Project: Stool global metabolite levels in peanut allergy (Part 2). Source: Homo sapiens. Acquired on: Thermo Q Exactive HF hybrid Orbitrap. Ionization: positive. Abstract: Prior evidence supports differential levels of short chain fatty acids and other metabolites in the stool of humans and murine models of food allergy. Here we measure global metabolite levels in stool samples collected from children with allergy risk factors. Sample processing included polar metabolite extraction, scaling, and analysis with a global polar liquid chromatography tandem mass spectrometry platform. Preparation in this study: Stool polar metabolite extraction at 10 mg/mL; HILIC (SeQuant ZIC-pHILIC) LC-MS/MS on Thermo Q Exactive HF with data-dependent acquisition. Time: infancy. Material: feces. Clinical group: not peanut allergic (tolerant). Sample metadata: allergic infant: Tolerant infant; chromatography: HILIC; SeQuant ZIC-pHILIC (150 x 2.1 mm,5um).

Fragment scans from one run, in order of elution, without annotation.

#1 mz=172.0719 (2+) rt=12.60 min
strong (>30%): 172.0721
medium (5-30%): 56.0503 82.0295 128.0345 155.0452
weak (<5%): 85.4995 86.3633 100.0400 126.0551 145.0609

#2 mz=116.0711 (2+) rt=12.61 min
strong (>30%): 56.0503 70.0659 98.0605 116.0708
medium (5-30%): 55.0187
weak (<5%): 55.0550 80.9994 81.0134 81.0474 96.2278

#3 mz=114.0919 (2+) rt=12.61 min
strong (>30%): 114.0917
medium (5-30%): 69.0708 79.0550
weak (<5%): 71.8094 77.9449 78.1805 78.2421 78.3372 96.0813 97.0654

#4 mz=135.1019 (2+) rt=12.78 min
strong (>30%): 73.0656 99.0639
medium (5-30%): 71.7155 75.0048 78.0604 78.0925 81.6014 85.4396 85.5574 153.1574

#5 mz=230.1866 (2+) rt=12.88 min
strong (>30%): 100.0763 230.1864
weak (<5%): 72.0451 72.0816 75.5376 75.5649 78.8593 86.1947 114.0918 213.1599

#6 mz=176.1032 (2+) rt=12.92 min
strong (>30%): 70.0659 159.0765
medium (5-30%): 113.0713 115.0876 176.1031
weak (<5%): 114.0553 116.0709 130.0977

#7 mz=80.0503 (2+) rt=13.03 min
strong (>30%): 80.0502
weak (<5%): 53.0395

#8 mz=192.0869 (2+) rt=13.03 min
strong (>30%): 97.0289 174.0761 192.0867
medium (5-30%): 69.0343 85.0293 114.0555
weak (<5%): 78.1520 78.1571 96.0450 146.0271

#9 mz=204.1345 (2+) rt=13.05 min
strong (>30%): 84.0814 129.1024 204.1344
medium (5-30%): 84.0449 126.0553 130.0861 138.0550 147.1126 186.1241 187.1076

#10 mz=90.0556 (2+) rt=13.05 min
strong (>30%): 72.0816 90.0555
medium (5-30%): 74.3592 74.3823 77.6547 77.9503 81.1436 81.2208 101.2712 108.1559

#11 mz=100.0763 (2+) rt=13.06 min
strong (>30%): 100.0762
medium (5-30%): 56.0504
weak (<5%): 55.0551 72.0816 80.9584 82.0659 83.0862 84.8126 84.8598 107.8789

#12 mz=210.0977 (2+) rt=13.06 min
strong (>30%): 97.0289 192.0866
medium (5-30%): 107.8858 174.0765
weak (<5%): 77.4462 77.4875 80.8994 84.6430 85.0293 93.0125
